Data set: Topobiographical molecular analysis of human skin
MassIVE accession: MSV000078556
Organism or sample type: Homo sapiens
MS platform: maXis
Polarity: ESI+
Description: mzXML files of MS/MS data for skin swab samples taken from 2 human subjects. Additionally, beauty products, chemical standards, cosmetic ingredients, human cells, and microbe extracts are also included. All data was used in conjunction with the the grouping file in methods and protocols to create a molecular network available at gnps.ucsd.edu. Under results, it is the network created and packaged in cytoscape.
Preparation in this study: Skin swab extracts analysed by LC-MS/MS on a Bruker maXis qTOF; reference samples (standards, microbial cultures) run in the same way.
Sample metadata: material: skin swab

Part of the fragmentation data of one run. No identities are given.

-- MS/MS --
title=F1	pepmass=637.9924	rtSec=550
Ion m/z | int
----- | -----
635.9917 | 100
635.4908 | 97
629.4542 | 7
627.9824 | 7
627.4786 | 12
626.9765 | 23
231.1965 | 11
173.1539 | 16
117.0908 | 10
115.1121 | 11

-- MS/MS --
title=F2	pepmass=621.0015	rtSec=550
Ion m/z | int
----- | -----
619.4585 | 47
613.7415 | 29
465.3471 | 27
407.3056 | 31
233.1743 | 43
199.1727 | 55
175.1345 | 43
173.1557 | 100
117.0901 | 28
115.1125 | 45

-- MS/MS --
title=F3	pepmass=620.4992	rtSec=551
Ion m/z | int
----- | -----
387.2703 | 28
329.2350 | 25
233.1716 | 21
231.1966 | 42
203.1690 | 35
199.1690 | 22
175.1321 | 25
173.1542 | 100
158.9789 | 21
115.1106 | 35

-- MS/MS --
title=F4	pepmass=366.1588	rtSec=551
Ion m/z | int
----- | -----
347.2896 | 65
336.0848 | 71
325.1927 | 100
324.3372 | 41
243.0967 | 76
184.8933 | 56
178.1170 | 68
141.1176 | 76
135.0046 | 68
129.9839 | 68

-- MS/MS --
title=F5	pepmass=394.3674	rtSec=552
Ion m/z | int
----- | -----
323.2584 | 31
322.2534 | 51
250.1624 | 20
196.1210 | 28
195.1224 | 34
177.1075 | 27
158.9628 | 24
152.0952 | 22
134.0969 | 100
106.0658 | 23

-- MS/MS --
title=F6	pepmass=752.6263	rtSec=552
Ion m/z | int
----- | -----
750.6310 | 7
744.0008 | 8
735.5705 | 6
687.4768 | 7
365.1382 | 8
346.8857 | 7
283.2573 | 11
228.2043 | 33
227.2004 | 100
199.1704 | 8

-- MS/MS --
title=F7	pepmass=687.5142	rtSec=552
Ion m/z | int
----- | -----
685.4891 | 63
623.4628 | 100
494.3884 | 76
420.7591 | 61
415.2675 | 78
367.2876 | 61
324.8987 | 73
323.2559 | 63
225.0443 | 83
129.9861 | 83

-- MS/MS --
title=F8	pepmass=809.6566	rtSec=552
Ion m/z | int
----- | -----
808.0740 | 54
543.3824 | 44
390.2494 | 44
365.1379 | 73
337.0986 | 48
283.2570 | 66
231.1988 | 86
227.2079 | 54
173.1521 | 100
115.1107 | 61

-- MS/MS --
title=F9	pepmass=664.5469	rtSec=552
Ion m/z | int
----- | -----
662.4595 | 100
662.1788 | 74
661.4749 | 89
656.9958 | 74
656.4985 | 72
255.2361 | 74
227.1988 | 93
118.0939 | 93
117.0906 | 70
115.1121 | 64

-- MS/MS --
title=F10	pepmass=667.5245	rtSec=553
Ion m/z | int
----- | -----
666.0125 | 12
665.5131 | 47
665.0103 | 69
664.5089 | 100
656.9980 | 13
656.4996 | 17
655.9974 | 12
255.2314 | 7
173.1542 | 18
115.1134 | 9

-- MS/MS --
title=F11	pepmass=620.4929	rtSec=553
Ion m/z | int
----- | -----
618.4847 | 36
618.4459 | 45
617.9406 | 100
617.8854 | 31
617.4468 | 79
255.2305 | 93
227.2001 | 94
199.1694 | 56
173.1528 | 28
117.0915 | 33

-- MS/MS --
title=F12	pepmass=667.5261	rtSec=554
Ion m/z | int
----- | -----
666.0143 | 19
665.5151 | 46
665.0116 | 89
664.5106 | 100
656.4978 | 9
655.9904 | 13
231.1935 | 7
173.1538 | 16
117.0891 | 6
115.1109 | 9

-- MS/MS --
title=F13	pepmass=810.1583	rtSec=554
Ion m/z | int
----- | -----
808.5524 | 47
807.5034 | 38
369.2599 | 38
365.1345 | 98
283.2649 | 50
231.1918 | 39
175.1367 | 100
173.1527 | 84
117.0895 | 64
115.1122 | 52

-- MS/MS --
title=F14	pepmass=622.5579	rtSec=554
Ion m/z | int
----- | -----
620.9567 | 16
620.4820 | 14
620.4223 | 17
605.4926 | 13
272.1921 | 26
241.2000 | 15
227.2010 | 17
214.1565 | 13
199.1682 | 100
173.1517 | 43

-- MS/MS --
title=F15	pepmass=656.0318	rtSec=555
Ion m/z | int
----- | -----
405.3166 | 44
385.8056 | 43
359.2532 | 44
328.2641 | 57
298.7413 | 64
289.2350 | 46
269.7198 | 98
231.1955 | 72
173.1536 | 100
115.1111 | 76

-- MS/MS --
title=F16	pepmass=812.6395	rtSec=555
Ion m/z | int
----- | -----
811.1121 | 31
810.6169 | 100
810.1177 | 90
809.6160 | 98
365.1345 | 43
283.2619 | 20
231.1991 | 18
173.1530 | 27
117.0890 | 17
115.1114 | 15

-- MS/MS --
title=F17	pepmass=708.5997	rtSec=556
Ion m/z | int
----- | -----
705.4887 | 7
366.1362 | 11
365.1349 | 39
309.2763 | 9
301.2252 | 7
261.1157 | 7
255.2334 | 7
233.1731 | 9
228.2045 | 21
227.2007 | 100

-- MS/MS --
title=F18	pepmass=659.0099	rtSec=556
Ion m/z | int
----- | -----
657.5018 | 25
656.9995 | 44
656.4980 | 100
655.9967 | 82
272.1947 | 15
269.7202 | 17
233.1738 | 32
231.1947 | 28
173.1533 | 59
115.1121 | 21

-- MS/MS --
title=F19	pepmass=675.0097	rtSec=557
Ion m/z | int
----- | -----
673.5026 | 58
671.9660 | 48
671.4609 | 59
670.9761 | 42
670.0084 | 41
666.4689 | 49
365.1367 | 100
337.1021 | 42
227.1999 | 41
133.0817 | 44

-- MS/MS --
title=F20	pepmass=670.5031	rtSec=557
Ion m/z | int
----- | -----
668.9904 | 5
668.4921 | 17
667.9926 | 62
667.4915 | 100
666.9885 | 82
658.9777 | 4
658.4720 | 4
214.1553 | 3
173.1531 | 7
115.1122 | 5

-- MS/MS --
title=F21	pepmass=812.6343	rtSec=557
Ion m/z | int
----- | -----
811.1182 | 15
810.6167 | 46
810.1172 | 100
809.6154 | 100
365.1365 | 18
309.2834 | 7
283.2606 | 8
231.1955 | 14
173.1549 | 24
117.0917 | 9

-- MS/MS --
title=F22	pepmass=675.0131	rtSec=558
Ion m/z | int
----- | -----
672.5255 | 55
671.9750 | 41
671.4765 | 79
670.9694 | 78
365.1380 | 100
337.1039 | 45
283.2635 | 39
255.2345 | 52
173.1522 | 38
141.1129 | 41

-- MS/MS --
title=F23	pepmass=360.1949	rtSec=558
Ion m/z | int
----- | -----
340.3553 | 4
209.1176 | 4
164.0786 | 15
163.0748 | 100
158.9654 | 4
125.9782 | 5
107.9678 | 4
105.0325 | 26

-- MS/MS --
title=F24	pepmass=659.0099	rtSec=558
Ion m/z | int
----- | -----
657.0010 | 86
656.4983 | 91
655.9970 | 92
298.7383 | 37
269.7191 | 31
233.1732 | 21
231.1963 | 48
173.1532 | 100
117.0902 | 23
115.1111 | 31

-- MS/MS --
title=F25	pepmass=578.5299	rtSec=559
Ion m/z | int
----- | -----
533.4746 | 14
301.2803 | 9
301.1508 | 16
283.2614 | 19
246.0941 | 9
200.1735 | 12
199.1693 | 100
185.1502 | 15
171.1451 | 10
150.9059 | 9

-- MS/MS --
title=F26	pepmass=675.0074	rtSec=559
Ion m/z | int
----- | -----
673.4666 | 38
673.0151 | 39
672.5075 | 48
671.9669 | 40
671.4709 | 80
670.9667 | 42
365.1364 | 100
337.1030 | 61
173.1544 | 71
115.1105 | 38

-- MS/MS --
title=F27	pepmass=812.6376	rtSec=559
Ion m/z | int
----- | -----
811.1251 | 24
810.6193 | 43
810.1136 | 100
809.6166 | 64
365.1337 | 13
309.2779 | 24
233.1719 | 14
231.1982 | 9
173.1524 | 33
117.0923 | 16

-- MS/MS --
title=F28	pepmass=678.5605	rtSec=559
Ion m/z | int
----- | -----
676.4783 | 46
675.9788 | 57
675.4794 | 100
674.9781 | 73
366.1399 | 18
365.1355 | 85
338.1078 | 26
337.1045 | 25
297.2734 | 20
177.0916 | 17

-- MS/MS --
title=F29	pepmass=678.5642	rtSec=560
Ion m/z | int
----- | -----
676.9722 | 20
676.4728 | 44
675.9830 | 79
675.4768 | 83
674.9728 | 55
666.9619 | 21
365.1365 | 100
337.1074 | 35
199.1691 | 21
173.1544 | 33

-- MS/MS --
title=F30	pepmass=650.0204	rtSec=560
Ion m/z | int
----- | -----
648.5049 | 35
648.4653 | 33
647.4843 | 67
338.1116 | 38
337.1034 | 100
291.2132 | 42
231.1937 | 76
175.1329 | 43
173.1517 | 64
117.0913 | 49

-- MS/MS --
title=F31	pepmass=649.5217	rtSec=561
Ion m/z | int
----- | -----
647.4857 | 26
646.5391 | 21
337.1001 | 96
292.2196 | 20
233.1748 | 27
231.1948 | 42
175.1346 | 20
173.1545 | 100
117.0909 | 20
115.1108 | 45

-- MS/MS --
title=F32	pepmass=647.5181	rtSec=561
Ion m/z | int
----- | -----
645.4796 | 49
645.1229 | 30
628.4791 | 34
367.2685 | 36
337.1027 | 90
233.1736 | 60
231.1956 | 32
173.1525 | 100
117.0894 | 52
115.1116 | 84

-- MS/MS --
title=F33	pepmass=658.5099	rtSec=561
Ion m/z | int
----- | -----
656.9969 | 51
656.4988 | 80
655.9986 | 68
298.7385 | 36
272.1970 | 19
269.7182 | 55
231.1958 | 57
173.1543 | 100
117.0917 | 22
115.1115 | 47

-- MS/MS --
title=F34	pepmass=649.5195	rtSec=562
Ion m/z | int
----- | -----
647.0028 | 30
646.5343 | 51
337.1031 | 100
313.2721 | 28
261.1059 | 38
249.2102 | 28
233.1765 | 31
173.1534 | 98
117.0909 | 54
115.1110 | 45

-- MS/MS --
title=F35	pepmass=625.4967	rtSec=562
Ion m/z | int
----- | -----
622.4409 | 53
588.5449 | 61
482.3760 | 55
415.3363 | 55
247.1712 | 55
228.2069 | 69
227.1978 | 78
214.1529 | 71
173.1553 | 100
137.1102 | 51

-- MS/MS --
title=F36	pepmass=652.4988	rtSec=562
Ion m/z | int
----- | -----
650.9966 | 21
650.4891 | 46
649.9876 | 95
649.4849 | 100
337.1081 | 29
269.7206 | 19
231.1959 | 17
173.1550 | 33
117.0923 | 23
115.1127 | 23

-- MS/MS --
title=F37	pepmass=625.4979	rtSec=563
Ion m/z | int
----- | -----
623.5041 | 47
622.4390 | 55
588.5343 | 74
405.3168 | 69
355.2880 | 52
231.1926 | 100
227.2036 | 66
214.1519 | 66
174.1565 | 52
173.1546 | 47

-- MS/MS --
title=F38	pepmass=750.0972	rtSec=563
Ion m/z | int
----- | -----
748.5411 | 13
746.5853 | 15
746.5325 | 17
669.9630 | 13
669.4709 | 15
591.4170 | 16
310.2805 | 21
309.2809 | 100
265.2538 | 25
133.0831 | 19

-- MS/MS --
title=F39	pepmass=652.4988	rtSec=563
Ion m/z | int
----- | -----
650.4920 | 100
649.9858 | 68
649.4847 | 90
337.1076 | 25
327.7580 | 30
298.7385 | 16
233.1710 | 15
231.1937 | 24
173.1531 | 27
117.0913 | 14

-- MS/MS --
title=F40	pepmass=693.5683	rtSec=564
Ion m/z | int
----- | -----
691.5737 | 61
691.4661 | 50
686.0104 | 57
685.0202 | 100
503.3049 | 33
469.3295 | 40
357.2789 | 36
173.1565 | 65
117.0918 | 85
115.1122 | 36

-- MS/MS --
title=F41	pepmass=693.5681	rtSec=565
Ion m/z | int
----- | -----
691.5201 | 92
686.5480 | 66
685.5205 | 62
685.0152 | 48
311.2921 | 43
231.1936 | 74
175.1320 | 47
173.1532 | 100
117.0919 | 75
115.1112 | 75

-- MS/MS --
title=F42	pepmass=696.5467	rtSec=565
Ion m/z | int
----- | -----
695.0309 | 24
694.5328 | 38
694.0332 | 100
693.9762 | 9
693.6553 | 9
693.5292 | 90
685.0203 | 13
173.1541 | 11
117.0892 | 8
115.1127 | 11

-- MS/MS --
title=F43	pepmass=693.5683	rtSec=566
Ion m/z | int
----- | -----
686.0229 | 47
685.5176 | 95
685.0198 | 91
443.8455 | 34
270.2179 | 35
269.7192 | 33
175.1330 | 46
173.1540 | 87
117.0918 | 37
115.1122 | 100

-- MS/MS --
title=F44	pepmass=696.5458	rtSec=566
Ion m/z | int
----- | -----
695.0369 | 21
694.5342 | 52
694.0312 | 87
693.5303 | 100
688.0038 | 6
685.5195 | 12
685.0170 | 11
231.1970 | 9
173.1527 | 16
115.1114 | 9

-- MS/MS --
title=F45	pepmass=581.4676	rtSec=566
Ion m/z | int
----- | -----
441.3050 | 89
429.2020 | 65
426.2949 | 65
385.7848 | 65
301.1679 | 76
282.2750 | 70
234.1689 | 62
228.2061 | 100
204.7675 | 70
141.1105 | 81

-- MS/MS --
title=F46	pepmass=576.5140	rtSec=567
Ion m/z | int
----- | -----
560.4610 | 7
559.4631 | 9
531.3541 | 14
499.4049 | 11
257.2555 | 6
255.2322 | 13
228.2025 | 24
227.2006 | 100
199.1704 | 9
173.9886 | 6

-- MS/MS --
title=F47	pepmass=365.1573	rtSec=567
Ion m/z | int
----- | -----
363.2107 | 62
319.2826 | 54
300.8870 | 59
243.1029 | 100
214.9626 | 62
171.1133 | 59
158.9654 | 54
113.0929 | 62

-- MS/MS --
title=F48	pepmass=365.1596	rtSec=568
Ion m/z | int
----- | -----
363.1709 | 79
349.1854 | 75
261.2217 | 82
260.1367 | 79
200.0468 | 100
129.9896 | 57
116.0830 | 75

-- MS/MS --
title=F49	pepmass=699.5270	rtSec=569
Ion m/z | int
----- | -----
698.0115 | 7
697.5134 | 17
697.0136 | 48
696.5107 | 100
696.0093 | 80
688.0010 | 2
687.4990 | 4
301.2202 | 3
173.1539 | 6
115.1110 | 4

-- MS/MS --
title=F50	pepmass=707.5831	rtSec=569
Ion m/z | int
----- | -----
705.8589 | 11
705.4995 | 21
704.9999 | 48
704.4972 | 39
704.0051 | 32
697.5132 | 15
366.1408 | 23
365.1381 | 100
311.2983 | 15
227.2002 | 13

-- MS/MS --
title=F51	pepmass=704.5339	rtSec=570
Ion m/z | int
----- | -----
702.9842 | 16
702.8471 | 20
702.5535 | 23
701.5374 | 25
701.4957 | 18
700.9917 | 17
365.1358 | 100
309.2789 | 40
174.1564 | 18
115.1111 | 23

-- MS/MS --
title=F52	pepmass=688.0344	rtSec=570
Ion m/z | int
----- | -----
686.0177 | 39
685.5185 | 73
685.0182 | 99
356.7814 | 23
269.7190 | 22
233.1741 | 35
231.1946 | 38
173.1539 | 100
117.0911 | 28
115.1100 | 27

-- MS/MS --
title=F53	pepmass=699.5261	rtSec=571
Ion m/z | int
----- | -----
698.0114 | 6
697.5132 | 13
697.0123 | 53
696.5106 | 100
696.0090 | 72
688.4940 | 2
687.9922 | 4
231.1949 | 2
173.1542 | 5
115.1114 | 2

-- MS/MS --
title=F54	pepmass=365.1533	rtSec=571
Ion m/z | int
----- | -----
352.4061 | 80
316.0896 | 76
242.0932 | 80
129.9860 | 76
121.1013 | 100
97.0086 | 92

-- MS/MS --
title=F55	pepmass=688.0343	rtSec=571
Ion m/z | int
----- | -----
686.0205 | 44
685.5197 | 87
685.0132 | 100
298.7391 | 38
269.7179 | 26
231.1952 | 27
175.1359 | 25
173.1544 | 61
117.0901 | 32
115.1118 | 29

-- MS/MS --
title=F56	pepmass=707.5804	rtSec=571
Ion m/z | int
----- | -----
705.9895 | 19
705.4897 | 25
704.9999 | 35
704.4980 | 83
703.9961 | 98
551.3275 | 18
366.1378 | 24
365.1348 | 100
347.2745 | 17
173.1539 | 21

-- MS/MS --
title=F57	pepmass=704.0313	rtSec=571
Ion m/z | int
----- | -----
701.5312 | 27
700.4941 | 61
699.9916 | 87
699.5039 | 29
695.9780 | 22
366.1408 | 34
365.1351 | 100
309.2788 | 24
307.2654 | 24
173.1511 | 26

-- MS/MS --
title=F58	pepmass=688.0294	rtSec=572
Ion m/z | int
----- | -----
686.5220 | 17
686.0175 | 29
685.5199 | 60
685.0162 | 100
298.7390 | 16
269.7194 | 19
231.1948 | 25
173.1532 | 55
117.0904 | 19
115.1116 | 22

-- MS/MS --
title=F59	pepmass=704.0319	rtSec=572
Ion m/z | int
----- | -----
702.4901 | 32
701.5377 | 43
701.2026 | 26
700.8643 | 59
700.4946 | 68
699.9842 | 48
695.4798 | 28
365.1378 | 100
231.1999 | 23
173.1519 | 30

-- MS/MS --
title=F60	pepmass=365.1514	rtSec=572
Ion m/z | int
----- | -----
363.0552 | 46
252.8706 | 40
243.1029 | 100
141.1156 | 52

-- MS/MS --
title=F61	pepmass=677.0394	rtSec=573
Ion m/z | int
----- | -----
675.4767 | 20
674.4799 | 20
673.4978 | 21
366.1380 | 40
365.1355 | 100
337.1013 | 66
283.2623 | 30
173.1532 | 96
115.1169 | 23
115.0741 | 20

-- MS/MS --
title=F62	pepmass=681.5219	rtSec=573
Ion m/z | int
----- | -----
680.0092 | 18
679.0084 | 59
678.5090 | 100
365.1349 | 48
337.1044 | 32
298.7357 | 28
289.2356 | 17
231.1932 | 24
173.1531 | 56
115.1102 | 24

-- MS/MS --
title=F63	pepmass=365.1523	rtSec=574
Ion m/z | int
----- | -----
363.2903 | 46
363.1726 | 33
349.3081 | 41
282.9704 | 46
243.1007 | 100
151.0941 | 50

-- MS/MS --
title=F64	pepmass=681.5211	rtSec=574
Ion m/z | int
----- | -----
679.5140 | 45
679.0094 | 72
678.5081 | 100
366.1392 | 15
365.1337 | 30
337.1058 | 50
327.7567 | 15
298.7389 | 15
233.1757 | 18
173.1527 | 33

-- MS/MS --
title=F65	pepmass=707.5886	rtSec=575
Ion m/z | int
----- | -----
705.6443 | 10
705.5196 | 18
704.9968 | 20
704.4942 | 20
703.9970 | 29
495.2872 | 16
366.1377 | 41
365.1356 | 100
173.1552 | 23
119.0840 | 8

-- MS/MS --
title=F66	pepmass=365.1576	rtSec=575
Ion m/z | int
----- | -----
304.7680 | 30
243.1000 | 100
226.9482 | 35
165.0869 | 31
158.9629 | 49
152.0953 | 58
129.9889 | 85
116.9694 | 28
106.0350 | 30
90.9821 | 34

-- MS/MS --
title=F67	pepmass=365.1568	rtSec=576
Ion m/z | int
----- | -----
362.2338 | 57
348.3092 | 57
284.8094 | 59
244.1002 | 62
243.0990 | 100
200.0412 | 54
192.9474 | 46

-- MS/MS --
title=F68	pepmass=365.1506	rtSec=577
Ion m/z | int
----- | -----
271.9891 | 52
243.0999 | 100
225.0176 | 57
196.0877 | 55
163.0700 | 48
158.9640 | 39
151.1039 | 55
135.0000 | 57
129.9889 | 50
107.9661 | 66

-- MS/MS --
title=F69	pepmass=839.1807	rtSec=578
Ion m/z | int
----- | -----
837.1224 | 35
835.5437 | 36
835.3828 | 35
717.5118 | 36
540.4144 | 35
447.2854 | 48
285.2828 | 35
233.1769 | 54
227.2001 | 100
173.1549 | 51

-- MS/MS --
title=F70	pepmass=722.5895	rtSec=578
Ion m/z | int
----- | -----
720.6309 | 57
720.5458 | 51
714.5296 | 58
714.0342 | 46
705.4862 | 57
429.2763 | 45
231.1962 | 53
175.1318 | 82
173.1534 | 100
117.0914 | 49

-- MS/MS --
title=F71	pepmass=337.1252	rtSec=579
Ion m/z | int
----- | -----
335.2272 | 60
335.1945 | 100
319.1264 | 43
200.9759 | 53
125.9381 | 45
107.9681 | 43

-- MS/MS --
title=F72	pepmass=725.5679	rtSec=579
Ion m/z | int
----- | -----
724.0589 | 25
723.5592 | 45
723.0560 | 94
722.5550 | 100
722.0436 | 11
714.0327 | 11
231.1928 | 11
119.0859 | 15
117.0910 | 19
115.1132 | 13

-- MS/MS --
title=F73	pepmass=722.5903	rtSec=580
Ion m/z | int
----- | -----
720.6361 | 88
720.5314 | 65
720.2182 | 40
714.0417 | 46
705.4989 | 42
283.2615 | 54
233.1725 | 64
173.1532 | 90
117.0906 | 79
115.1115 | 100

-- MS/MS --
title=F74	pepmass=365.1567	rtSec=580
Ion m/z | int
----- | -----
349.2932 | 88
303.8498 | 100
243.0956 | 72
141.1696 | 80
141.1105 | 80
105.0301 | 80

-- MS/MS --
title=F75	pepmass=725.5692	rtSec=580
Ion m/z | int
----- | -----
724.0624 | 10
723.5532 | 44
723.0539 | 100
722.5523 | 76
298.7408 | 5
231.1954 | 5
175.1331 | 7
173.1528 | 12
117.0917 | 7
115.1113 | 6

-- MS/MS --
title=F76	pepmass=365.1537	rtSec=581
Ion m/z | int
----- | -----
317.0733 | 42
305.2064 | 42
283.1845 | 44
243.0980 | 100
223.1425 | 58
180.0913 | 44
163.0785 | 58
140.9524 | 42
133.0894 | 44

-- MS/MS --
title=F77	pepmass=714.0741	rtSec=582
Ion m/z | int
----- | -----
417.3000 | 51
328.7591 | 52
327.7590 | 58
284.8129 | 54
270.7184 | 52
269.7166 | 83
233.1759 | 79
175.1318 | 68
173.1529 | 90
115.1119 | 100

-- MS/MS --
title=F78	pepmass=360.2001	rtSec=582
Ion m/z | int
----- | -----
261.0740 | 6
190.9052 | 8
164.1024 | 7
164.0787 | 10
163.0753 | 100
135.0462 | 6
128.1116 | 6
109.9730 | 6
106.0391 | 6
105.0331 | 51

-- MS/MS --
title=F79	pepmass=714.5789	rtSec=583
Ion m/z | int
----- | -----
298.7396 | 17
291.2236 | 17
269.7163 | 19
233.1734 | 23
232.1956 | 22
231.1958 | 30
175.1315 | 19
173.1528 | 100
117.0915 | 25
115.1127 | 21

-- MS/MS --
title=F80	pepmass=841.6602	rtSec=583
Ion m/z | int
----- | -----
840.1418 | 28
839.6455 | 45
839.1366 | 95
838.6340 | 100
830.6080 | 9
289.2386 | 14
185.1367 | 16
173.1530 | 20
116.1153 | 9
115.1090 | 9

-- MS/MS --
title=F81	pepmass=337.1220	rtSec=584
Ion m/z | int
----- | -----
335.2245 | 45
335.1216 | 100
173.1373 | 50
145.9599 | 59
123.1248 | 48

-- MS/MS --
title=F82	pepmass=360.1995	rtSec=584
Ion m/z | int
----- | -----
265.1792 | 4
221.0595 | 3
164.0791 | 22
163.0752 | 100
144.8379 | 3
123.9390 | 4
107.9637 | 3
106.0451 | 3
106.0287 | 4
105.0336 | 37

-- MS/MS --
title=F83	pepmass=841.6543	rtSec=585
Ion m/z | int
----- | -----
840.1359 | 29
839.6376 | 61
839.1386 | 100
838.6318 | 48
231.1951 | 11
227.2038 | 8
175.1337 | 12
173.1530 | 15
117.0891 | 13
115.1114 | 11

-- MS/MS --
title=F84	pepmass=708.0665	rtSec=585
Ion m/z | int
----- | -----
699.5185 | 24
366.1418 | 36
365.1333 | 100
233.1842 | 25
231.1938 | 25
175.1307 | 48
173.1562 | 24
133.0871 | 30
117.0912 | 31
115.1139 | 44

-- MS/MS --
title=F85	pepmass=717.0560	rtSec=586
Ion m/z | int
----- | -----
715.5413 | 39
715.0412 | 48
714.5389 | 85
714.0366 | 100
377.1940 | 34
298.7390 | 33
269.7191 | 46
231.1959 | 50
173.1536 | 84
117.0917 | 41

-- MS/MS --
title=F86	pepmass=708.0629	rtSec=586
Ion m/z | int
----- | -----
705.8431 | 24
705.5878 | 27
705.5231 | 52
576.4894 | 25
365.1358 | 100
233.1716 | 40
231.1917 | 49
203.1633 | 23
173.1542 | 85
115.1154 | 31

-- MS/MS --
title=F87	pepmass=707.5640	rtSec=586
Ion m/z | int
----- | -----
705.5189 | 32
704.5133 | 27
703.5248 | 23
697.5007 | 17
366.1405 | 26
365.1338 | 100
285.2657 | 20
227.2074 | 24
173.1508 | 45
117.0911 | 23

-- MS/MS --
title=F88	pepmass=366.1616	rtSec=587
Ion m/z | int
----- | -----
338.8383 | 56
285.2490 | 51
254.9837 | 51
243.0979 | 100
233.2223 | 49
185.1177 | 51
149.0603 | 49
147.1251 | 51
133.1031 | 54
105.0321 | 54

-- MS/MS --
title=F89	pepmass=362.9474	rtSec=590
Ion m/z | int
----- | -----
361.1824 | 17
346.2009 | 16
257.2523 | 14
226.9503 | 64
164.0762 | 13
163.0749 | 100
158.9578 | 13
107.9651 | 12
106.0369 | 14
105.0313 | 48

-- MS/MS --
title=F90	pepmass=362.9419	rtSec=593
Ion m/z | int
----- | -----
360.3633 | 34
322.9594 | 33
249.1508 | 36
226.9513 | 88
164.0756 | 23
163.0748 | 100
149.0240 | 44
105.0340 | 83
